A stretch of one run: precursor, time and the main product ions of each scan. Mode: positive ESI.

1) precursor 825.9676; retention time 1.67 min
175.984 [6%]
223.033 [5%]
245.900 [8%]
247.886 [7%]
267.913 [6%]
579.936 [5%]
628.212 [6%]
655.152 [6%]
693.937 [6%]
825.971 [100%]

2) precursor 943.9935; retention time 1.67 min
236.953 [5%]
321.911 [4%]
354.110 [5%]
377.883 [6%]
545.928 [6%]
660.786 [6%]
677.965 [4%]
828.143 [4%]
901.985 [17%]
943.993 [100%]

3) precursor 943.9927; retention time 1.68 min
453.905 [7%]
458.730 [4%]
480.492 [10%]
762.817 [4%]
776.115 [4%]
813.226 [4%]
881.605 [4%]
919.884 [4%]
941.494 [5%]
943.994 [100%]

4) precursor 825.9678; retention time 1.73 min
245.899 [25%]
248.909 [15%]
261.105 [11%]
266.888 [15%]
321.921 [10%]
449.903 [15%]
644.038 [12%]
693.934 [11%]
711.959 [13%]
825.963 [100%]

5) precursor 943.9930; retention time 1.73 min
176.021 [6%]
264.130 [12%]
283.095 [9%]
299.942 [4%]
347.146 [5%]
380.964 [8%]
504.945 [7%]
537.526 [7%]
902.989 [8%]
943.996 [100%]

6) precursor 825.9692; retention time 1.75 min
245.873 [5%]
247.899 [7%]
302.908 [5%]
357.917 [6%]
360.885 [6%]
476.495 [8%]
581.935 [10%]
613.059 [7%]
693.940 [18%]
825.961 [100%]

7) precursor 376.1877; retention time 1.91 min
116.067 [11%]
191.054 [10%]
193.009 [12%]
233.127 [23%]
234.133 [9%]
261.123 [100%]
262.126 [28%]
305.142 [9%]
355.191 [17%]
376.193 [52%]

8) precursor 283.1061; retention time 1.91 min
75.063 [14%]
109.093 [19%]
177.166 [28%]
266.266 [5%]
281.138 [18%]
281.250 [10%]
283.108 [100%]

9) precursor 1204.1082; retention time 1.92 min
280.194 [6%]
281.102 [7%]
283.056 [9%]
283.104 [100%]
284.108 [6%]
323.845 [8%]
644.035 [6%]
944.001 [86%]
944.988 [11%]
1005.970 [8%]

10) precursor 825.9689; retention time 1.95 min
201.910 [8%]
247.894 [11%]
283.117 [7%]
355.955 [8%]
359.058 [8%]
402.147 [8%]
581.923 [9%]
693.942 [12%]
823.009 [8%]
825.964 [100%]

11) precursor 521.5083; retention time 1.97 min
173.995 [15%]
233.148 [16%]
261.124 [100%]
262.126 [49%]
264.130 [15%]
377.051 [13%]
426.885 [12%]
451.000 [12%]
485.195 [14%]
485.347 [12%]

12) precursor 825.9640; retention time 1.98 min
175.983 [6%]
188.962 [8%]
228.924 [6%]
247.893 [6%]
263.904 [8%]
267.989 [9%]
563.134 [8%]
581.938 [7%]
693.955 [10%]
825.969 [100%]

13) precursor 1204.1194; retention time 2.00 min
262.126 [4%]
283.102 [91%]
284.108 [8%]
284.946 [4%]
866.070 [4%]
943.828 [7%]
943.996 [100%]
944.983 [16%]
945.045 [9%]
945.920 [5%]

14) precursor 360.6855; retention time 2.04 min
84.044 [21%]
110.071 [61%]
116.070 [100%]
117.072 [26%]
129.104 [23%]
156.083 [23%]
235.125 [28%]
244.121 [31%]
251.155 [21%]
270.174 [34%]

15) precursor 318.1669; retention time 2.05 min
85.082 [18%]
136.069 [12%]
181.100 [21%]
209.117 [15%]
226.152 [23%]
227.119 [23%]
244.132 [27%]
244.168 [100%]
255.112 [38%]
300.165 [17%]

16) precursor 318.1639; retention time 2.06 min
147.111 [13%]
181.098 [19%]
226.155 [16%]
227.116 [26%]
244.131 [40%]
244.166 [100%]
255.113 [31%]
286.164 [29%]
300.173 [47%]
318.164 [29%]

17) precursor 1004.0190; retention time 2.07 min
240.042 [7%]
264.105 [15%]
425.214 [7%]
453.943 [8%]
532.498 [10%]
647.049 [7%]
717.397 [6%]
924.887 [6%]
943.991 [100%]
944.976 [16%]

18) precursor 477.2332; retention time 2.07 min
186.088 [9%]
214.054 [31%]
217.123 [22%]
229.154 [100%]
230.155 [10%]
245.097 [9%]
249.090 [84%]
250.086 [16%]
396.220 [11%]
477.232 [45%]

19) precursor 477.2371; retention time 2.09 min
151.066 [20%]
168.063 [30%]
214.053 [19%]
215.062 [13%]
229.155 [100%]
230.157 [22%]
249.089 [44%]
250.097 [28%]
251.089 [15%]
477.236 [71%]

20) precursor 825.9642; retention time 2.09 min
243.142 [11%]
245.897 [10%]
263.893 [24%]
335.912 [8%]
345.970 [7%]
347.952 [7%]
579.922 [8%]
693.954 [11%]
729.263 [8%]
825.964 [100%]

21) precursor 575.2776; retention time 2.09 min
185.084 [15%]
203.101 [13%]
287.075 [13%]
316.017 [13%]
331.153 [28%]
393.171 [15%]
429.203 [14%]
436.065 [12%]
572.300 [14%]
575.283 [100%]

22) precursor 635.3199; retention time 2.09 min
152.082 [23%]
244.166 [41%]
246.100 [24%]
247.013 [22%]
273.164 [23%]
274.043 [20%]
392.169 [24%]
468.080 [22%]
571.334 [27%]
635.324 [100%]

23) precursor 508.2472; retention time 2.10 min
110.071 [55%]
156.077 [73%]
209.106 [56%]
227.109 [100%]
228.117 [99%]
245.149 [54%]
252.153 [63%]
391.210 [92%]
410.174 [86%]
427.127 [64%]

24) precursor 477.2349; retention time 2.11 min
113.068 [10%]
181.093 [12%]
206.082 [10%]
214.051 [38%]
229.153 [100%]
230.162 [15%]
249.090 [80%]
302.175 [10%]
413.234 [14%]
477.236 [67%]

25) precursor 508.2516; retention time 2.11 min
110.069 [11%]
190.139 [12%]
209.100 [18%]
228.114 [14%]
275.135 [11%]
391.201 [15%]
393.206 [11%]
419.207 [26%]
506.249 [11%]
508.246 [100%]

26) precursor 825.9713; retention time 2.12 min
175.997 [11%]
263.903 [11%]
335.903 [13%]
424.179 [10%]
435.965 [18%]
469.922 [14%]
581.955 [13%]
693.950 [17%]
694.949 [14%]
825.975 [100%]

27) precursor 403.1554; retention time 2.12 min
102.054 [15%]
130.052 [10%]
147.079 [13%]
183.108 [12%]
244.127 [78%]
250.138 [10%]
261.115 [12%]
280.715 [11%]
300.127 [11%]
403.160 [100%]

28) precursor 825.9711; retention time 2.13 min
245.894 [18%]
247.887 [9%]
271.916 [9%]
321.933 [13%]
469.944 [10%]
581.933 [14%]
583.929 [9%]
693.968 [20%]
695.935 [9%]
825.970 [100%]

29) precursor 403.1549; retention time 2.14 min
147.076 [17%]
153.099 [14%]
227.098 [28%]
244.126 [100%]
245.135 [20%]
261.124 [13%]
297.205 [13%]
299.209 [25%]
300.202 [23%]
392.701 [12%]

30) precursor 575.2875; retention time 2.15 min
167.114 [18%]
217.125 [40%]
218.124 [14%]
235.122 [19%]
249.099 [19%]
266.129 [21%]
314.143 [18%]
314.167 [45%]
363.177 [18%]
575.281 [100%]

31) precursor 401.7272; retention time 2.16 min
147.077 [32%]
181.133 [20%]
227.101 [21%]
244.128 [100%]
245.139 [14%]
247.150 [14%]
255.220 [15%]
299.208 [49%]
334.153 [14%]
401.731 [18%]

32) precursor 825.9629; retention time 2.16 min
171.957 [11%]
227.919 [11%]
256.963 [11%]
263.895 [16%]
266.875 [11%]
299.922 [18%]
469.921 [10%]
644.015 [9%]
691.294 [10%]
825.966 [100%]

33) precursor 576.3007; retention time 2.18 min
120.085 [44%]
148.040 [48%]
217.117 [61%]
229.151 [80%]
235.120 [43%]
239.148 [41%]
314.167 [100%]
339.202 [38%]
376.194 [56%]
428.207 [53%]

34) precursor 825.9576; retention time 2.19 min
245.892 [34%]
247.887 [15%]
261.915 [12%]
262.886 [14%]
266.889 [11%]
524.258 [11%]
581.930 [15%]
610.194 [11%]
693.962 [13%]
825.968 [100%]

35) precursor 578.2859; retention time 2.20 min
120.048 [13%]
175.109 [8%]
217.119 [32%]
229.154 [34%]
266.121 [8%]
314.169 [24%]
350.129 [27%]
376.186 [15%]
575.288 [24%]
578.281 [100%]

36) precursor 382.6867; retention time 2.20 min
167.079 [36%]
196.060 [39%]
197.131 [30%]
215.139 [50%]
217.126 [72%]
229.158 [41%]
235.120 [34%]
244.165 [100%]
259.077 [50%]
266.122 [47%]

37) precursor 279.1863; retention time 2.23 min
86.093 [25%]
116.068 [100%]
129.099 [21%]
136.077 [16%]
195.206 [17%]
209.132 [13%]
230.145 [19%]
231.147 [14%]
265.195 [15%]
279.185 [18%]

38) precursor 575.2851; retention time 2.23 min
183.146 [40%]
217.116 [45%]
242.917 [34%]
266.132 [34%]
314.166 [100%]
331.152 [49%]
332.165 [42%]
363.166 [60%]
428.217 [33%]
573.311 [29%]

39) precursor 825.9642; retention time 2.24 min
245.890 [14%]
247.944 [9%]
323.085 [9%]
358.890 [9%]
363.178 [11%]
379.903 [11%]
470.901 [9%]
581.942 [11%]
693.961 [12%]
825.970 [100%]

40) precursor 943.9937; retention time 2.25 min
246.920 [8%]
377.875 [7%]
383.155 [9%]
394.215 [7%]
424.182 [12%]
625.318 [8%]
742.969 [12%]
790.006 [11%]
790.992 [7%]
943.996 [100%]

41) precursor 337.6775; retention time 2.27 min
115.077 [32%]
116.068 [46%]
130.048 [64%]
143.120 [31%]
171.117 [61%]
172.118 [29%]
227.087 [27%]
233.124 [41%]
244.131 [100%]
261.126 [22%]

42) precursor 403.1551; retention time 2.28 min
156.102 [7%]
157.071 [5%]
175.081 [7%]
185.111 [5%]
236.111 [4%]
252.160 [7%]
276.130 [5%]
288.141 [8%]
312.185 [5%]
403.153 [100%]

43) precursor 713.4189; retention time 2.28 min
129.094 [20%]
148.062 [18%]
197.126 [18%]
226.120 [100%]
243.153 [26%]
313.077 [17%]
486.246 [48%]
486.268 [50%]
487.264 [41%]
598.210 [20%]

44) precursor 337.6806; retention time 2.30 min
143.116 [50%]
147.069 [10%]
160.064 [12%]
171.112 [51%]
233.126 [22%]
244.124 [100%]
245.135 [20%]
261.123 [14%]
262.137 [19%]
275.100 [11%]

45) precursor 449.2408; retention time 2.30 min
116.070 [23%]
155.112 [16%]
159.094 [14%]
203.131 [15%]
217.128 [17%]
249.077 [15%]
273.146 [17%]
279.133 [100%]
395.182 [14%]
447.179 [29%]

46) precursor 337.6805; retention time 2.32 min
143.117 [57%]
144.120 [7%]
147.075 [10%]
171.113 [35%]
227.104 [8%]
233.125 [16%]
244.129 [100%]
245.132 [13%]
261.125 [10%]
268.167 [5%]

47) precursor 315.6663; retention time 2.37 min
84.045 [19%]
104.054 [32%]
130.050 [33%]
166.095 [16%]
229.155 [100%]
240.137 [47%]
244.128 [26%]
272.133 [84%]
284.127 [22%]
304.163 [20%]

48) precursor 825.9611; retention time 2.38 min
229.153 [8%]
229.920 [11%]
231.029 [8%]
272.911 [9%]
319.946 [12%]
340.901 [12%]
416.175 [10%]
469.879 [12%]
734.206 [10%]
825.971 [100%]

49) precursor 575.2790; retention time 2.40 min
200.073 [33%]
217.117 [93%]
235.117 [84%]
245.130 [59%]
266.119 [35%]
293.183 [37%]
314.173 [67%]
331.164 [100%]
359.235 [33%]
573.323 [56%]

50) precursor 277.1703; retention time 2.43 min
84.044 [50%]
101.066 [22%]
130.047 [21%]
147.074 [23%]
169.132 [37%]
171.108 [23%]
183.146 [100%]
211.143 [69%]
244.121 [60%]
255.012 [22%]

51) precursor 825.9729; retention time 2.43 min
187.939 [11%]
234.934 [9%]
245.893 [23%]
247.886 [13%]
260.748 [8%]
265.906 [9%]
376.694 [9%]
685.720 [8%]
693.963 [14%]
825.976 [100%]

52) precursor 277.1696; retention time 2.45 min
84.046 [28%]
86.094 [33%]
126.054 [28%]
130.052 [56%]
147.079 [60%]
183.147 [100%]
211.141 [48%]
212.143 [40%]
227.095 [47%]
244.125 [85%]

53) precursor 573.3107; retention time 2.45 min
154.058 [13%]
157.110 [13%]
159.986 [11%]
169.105 [17%]
182.129 [11%]
217.139 [21%]
234.127 [11%]
428.207 [14%]
530.282 [17%]
573.312 [100%]

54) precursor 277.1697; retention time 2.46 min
84.042 [32%]
101.071 [37%]
130.049 [26%]
183.150 [74%]
197.138 [28%]
211.144 [100%]
212.149 [25%]
227.074 [25%]
227.102 [65%]
244.126 [99%]

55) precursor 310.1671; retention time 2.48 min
104.051 [100%]
106.044 [7%]
129.103 [12%]
130.046 [10%]
217.129 [16%]
226.154 [10%]
244.164 [46%]
245.164 [15%]
304.167 [6%]
310.163 [17%]

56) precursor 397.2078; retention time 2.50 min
156.098 [9%]
166.087 [7%]
215.137 [26%]
229.155 [100%]
231.159 [8%]
266.109 [16%]
284.196 [6%]
347.100 [6%]
351.122 [7%]
351.203 [17%]

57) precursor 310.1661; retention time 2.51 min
104.052 [100%]
129.103 [20%]
181.099 [21%]
185.108 [22%]
229.102 [20%]
244.107 [32%]
244.154 [45%]
245.131 [21%]
278.028 [23%]
286.161 [29%]

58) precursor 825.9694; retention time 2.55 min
268.881 [75%]
319.924 [74%]
411.942 [75%]
431.212 [76%]
467.927 [100%]
469.793 [79%]
491.783 [85%]
593.258 [71%]
681.237 [74%]
711.971 [76%]

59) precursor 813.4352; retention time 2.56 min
194.130 [14%]
217.116 [23%]
286.151 [16%]
312.191 [33%]
464.232 [14%]
510.285 [16%]
520.226 [14%]
528.308 [36%]
529.277 [15%]
813.444 [100%]

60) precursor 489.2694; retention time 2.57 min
197.127 [13%]
211.140 [47%]
233.122 [14%]
261.095 [12%]
261.120 [12%]
279.130 [20%]
374.213 [14%]
377.215 [14%]
438.715 [12%]
489.275 [100%]

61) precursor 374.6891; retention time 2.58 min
102.056 [16%]
167.081 [49%]
185.092 [33%]
215.085 [9%]
217.133 [39%]
233.092 [34%]
243.079 [18%]
244.165 [100%]
245.170 [13%]
340.127 [12%]

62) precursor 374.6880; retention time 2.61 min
167.079 [100%]
188.045 [14%]
213.157 [22%]
215.080 [23%]
217.131 [17%]
233.092 [46%]
244.165 [83%]
249.128 [14%]
331.121 [15%]
345.199 [15%]

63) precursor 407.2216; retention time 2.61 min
86.096 [10%]
183.148 [10%]
184.151 [10%]
187.067 [11%]
189.095 [10%]
197.128 [12%]
199.108 [11%]
211.143 [18%]
217.118 [100%]
218.121 [10%]

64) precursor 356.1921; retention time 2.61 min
106.052 [17%]
164.108 [21%]
196.019 [14%]
208.069 [11%]
213.160 [14%]
215.110 [16%]
226.109 [18%]
229.158 [14%]
304.117 [13%]
356.189 [100%]

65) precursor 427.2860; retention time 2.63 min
148.047 [6%]
185.162 [11%]
211.143 [8%]
213.161 [8%]
215.137 [100%]
216.137 [9%]
284.123 [8%]
328.219 [6%]
425.276 [8%]
427.288 [20%]

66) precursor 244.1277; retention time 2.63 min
156.097 [87%]
166.071 [54%]
217.130 [100%]
238.916 [100%]

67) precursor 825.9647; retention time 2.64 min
265.901 [11%]
266.886 [9%]
294.145 [11%]
299.919 [11%]
469.906 [8%]
476.995 [9%]
581.938 [8%]
693.953 [13%]
822.366 [9%]
825.968 [100%]

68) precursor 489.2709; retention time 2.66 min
116.067 [16%]
183.148 [49%]
211.146 [34%]
233.126 [29%]
261.124 [22%]
263.136 [50%]
279.136 [38%]
374.208 [24%]
423.197 [15%]
489.276 [100%]

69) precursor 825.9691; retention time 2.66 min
180.923 [8%]
212.900 [9%]
244.130 [9%]
259.964 [8%]
337.896 [20%]
357.909 [9%]
405.164 [9%]
469.928 [9%]
536.990 [10%]
825.975 [100%]

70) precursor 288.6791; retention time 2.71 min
86.098 [10%]
110.069 [60%]
116.070 [100%]
155.047 [6%]
161.093 [6%]
178.132 [19%]
223.154 [42%]
224.161 [6%]
251.151 [38%]
252.155 [10%]

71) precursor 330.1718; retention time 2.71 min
119.906 [16%]
120.083 [31%]
169.077 [16%]
171.110 [34%]
217.126 [28%]
226.148 [19%]
227.104 [21%]
245.112 [100%]
268.160 [47%]
319.101 [15%]

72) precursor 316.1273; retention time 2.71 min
120.070 [24%]
130.056 [24%]
181.093 [26%]
186.112 [31%]
187.058 [23%]
188.070 [45%]
191.047 [23%]
255.210 [22%]
270.129 [38%]
316.130 [100%]

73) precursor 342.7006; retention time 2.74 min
133.059 [29%]
212.147 [17%]
213.087 [65%]
215.136 [68%]
230.066 [17%]
230.112 [100%]
231.117 [18%]
243.133 [82%]
244.135 [24%]
340.182 [20%]

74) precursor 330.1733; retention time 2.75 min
120.082 [13%]
148.060 [41%]
171.105 [20%]
200.142 [20%]
217.133 [35%]
227.102 [12%]
245.112 [100%]
246.114 [25%]
247.115 [12%]
268.166 [23%]

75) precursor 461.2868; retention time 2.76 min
150.054 [40%]
169.133 [28%]
197.129 [31%]
223.156 [53%]
229.150 [31%]
251.142 [61%]
263.137 [50%]
360.195 [55%]
459.258 [81%]
461.286 [100%]

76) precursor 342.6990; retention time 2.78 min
86.093 [9%]
133.060 [12%]
213.088 [53%]
214.090 [8%]
215.135 [33%]
216.139 [10%]
230.113 [100%]
231.114 [8%]
243.130 [63%]
244.136 [19%]

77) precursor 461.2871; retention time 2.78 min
110.073 [43%]
223.153 [52%]
224.136 [15%]
229.154 [29%]
251.151 [60%]
263.136 [46%]
360.201 [36%]
361.197 [15%]
459.260 [39%]
461.286 [100%]

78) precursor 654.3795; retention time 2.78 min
211.138 [17%]
245.106 [16%]
308.199 [25%]
325.182 [16%]
330.197 [22%]
331.202 [19%]
427.252 [70%]
428.202 [15%]
428.258 [44%]
654.381 [100%]

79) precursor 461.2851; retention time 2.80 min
110.068 [37%]
169.132 [24%]
197.129 [27%]
223.155 [36%]
251.150 [66%]
263.135 [25%]
264.143 [28%]
360.200 [26%]
459.263 [61%]
461.283 [100%]

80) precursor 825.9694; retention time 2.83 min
245.895 [23%]
261.909 [8%]
321.938 [17%]
336.014 [10%]
369.095 [9%]
449.913 [12%]
471.910 [8%]
565.958 [9%]
693.949 [14%]
825.966 [100%]

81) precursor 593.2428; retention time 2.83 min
203.124 [14%]
213.101 [20%]
217.082 [25%]
267.109 [20%]
352.207 [14%]
363.172 [15%]
518.208 [14%]
534.232 [16%]
591.333 [24%]
593.245 [100%]

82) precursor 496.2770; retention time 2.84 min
183.147 [37%]
238.113 [19%]
266.116 [33%]
351.205 [100%]
352.218 [37%]
376.454 [23%]
379.188 [89%]
380.199 [34%]
478.256 [31%]
496.277 [72%]

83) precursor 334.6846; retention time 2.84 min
164.105 [45%]
167.082 [17%]
184.107 [25%]
195.077 [15%]
201.122 [100%]
209.105 [14%]
212.102 [85%]
229.121 [44%]
229.153 [30%]
249.161 [19%]

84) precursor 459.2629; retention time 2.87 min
133.030 [25%]
197.129 [73%]
202.086 [26%]
225.188 [26%]
263.136 [64%]
302.138 [49%]
360.200 [37%]
414.229 [25%]
456.228 [28%]
459.263 [100%]

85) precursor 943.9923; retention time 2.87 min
361.204 [10%]
387.169 [12%]
428.208 [13%]
433.143 [10%]
749.228 [13%]
789.948 [10%]
790.019 [13%]
797.560 [10%]
855.069 [10%]
943.995 [100%]

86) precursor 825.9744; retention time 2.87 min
227.933 [12%]
254.925 [13%]
263.913 [12%]
306.065 [15%]
337.896 [18%]
471.910 [14%]
528.280 [12%]
581.930 [11%]
707.308 [13%]
825.967 [100%]

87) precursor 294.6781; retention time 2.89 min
86.084 [16%]
86.097 [20%]
95.060 [16%]
116.039 [16%]
116.068 [100%]
117.074 [22%]
190.122 [13%]
235.152 [20%]
263.149 [94%]
271.020 [17%]

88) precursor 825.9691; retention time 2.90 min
226.115 [13%]
245.894 [18%]
250.891 [13%]
287.912 [13%]
313.218 [15%]
317.127 [13%]
358.865 [16%]
528.279 [24%]
581.927 [25%]
825.962 [100%]

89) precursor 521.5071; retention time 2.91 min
136.075 [26%]
169.133 [100%]
197.126 [91%]
233.127 [52%]
261.125 [31%]
312.191 [88%]
326.203 [41%]
360.198 [28%]
409.276 [61%]
498.485 [22%]

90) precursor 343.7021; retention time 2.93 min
169.110 [9%]
186.135 [4%]
197.102 [4%]
214.130 [12%]
217.136 [7%]
229.155 [100%]
230.161 [13%]
278.158 [5%]
295.198 [5%]
311.181 [9%]

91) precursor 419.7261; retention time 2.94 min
133.060 [7%]
155.081 [13%]
213.089 [15%]
230.114 [100%]
231.118 [35%]
245.126 [22%]
337.217 [12%]
365.216 [24%]
366.216 [10%]
400.212 [10%]

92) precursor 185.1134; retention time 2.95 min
116.936 [9%]
155.099 [6%]
160.969 [12%]
185.112 [100%]

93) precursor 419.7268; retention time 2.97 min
213.084 [7%]
217.132 [7%]
230.112 [100%]
231.117 [9%]
235.143 [5%]
245.127 [9%]
252.132 [6%]
337.221 [8%]
342.188 [5%]
365.217 [10%]

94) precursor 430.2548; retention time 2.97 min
166.012 [31%]
214.100 [32%]
216.119 [70%]
217.130 [100%]
230.103 [56%]
245.115 [99%]
275.123 [34%]
359.195 [66%]
373.224 [32%]
430.250 [59%]

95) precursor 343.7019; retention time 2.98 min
169.106 [7%]
186.135 [5%]
197.101 [8%]
214.131 [21%]
229.153 [100%]
230.158 [18%]
294.156 [3%]
311.174 [4%]

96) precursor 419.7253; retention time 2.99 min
183.144 [15%]
213.084 [13%]
230.112 [100%]
231.116 [16%]
240.169 [10%]
245.127 [15%]
252.133 [19%]
337.220 [22%]
365.213 [9%]
399.204 [13%]

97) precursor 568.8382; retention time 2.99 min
200.140 [18%]
227.115 [10%]
230.113 [100%]
231.110 [17%]
263.139 [15%]
343.169 [9%]
368.216 [10%]
440.243 [9%]
468.243 [13%]
533.299 [9%]

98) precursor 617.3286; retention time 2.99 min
173.128 [22%]
183.151 [29%]
201.123 [18%]
211.146 [46%]
244.130 [17%]
245.136 [20%]
267.114 [18%]
316.190 [66%]
332.164 [18%]
617.330 [100%]

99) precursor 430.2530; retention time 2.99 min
115.034 [35%]
183.156 [35%]
216.119 [68%]
217.134 [100%]
218.134 [29%]
229.144 [31%]
230.114 [70%]
244.137 [29%]
263.138 [47%]
328.130 [30%]

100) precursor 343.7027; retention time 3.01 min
114.056 [11%]
140.078 [9%]
169.108 [13%]
197.100 [20%]
214.127 [26%]
217.134 [12%]
219.144 [11%]
229.152 [100%]
230.156 [18%]
311.166 [10%]

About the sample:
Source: Staphylococcus aureus
Acquired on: maXis
Study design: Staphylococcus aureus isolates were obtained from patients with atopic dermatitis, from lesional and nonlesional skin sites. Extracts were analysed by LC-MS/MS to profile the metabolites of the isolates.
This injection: material: bacterial isolate extract; clinical group: atopic dermatitis; extract: ethyl acetate/methanol 50/50, SPE Oasis HLB
Dataset: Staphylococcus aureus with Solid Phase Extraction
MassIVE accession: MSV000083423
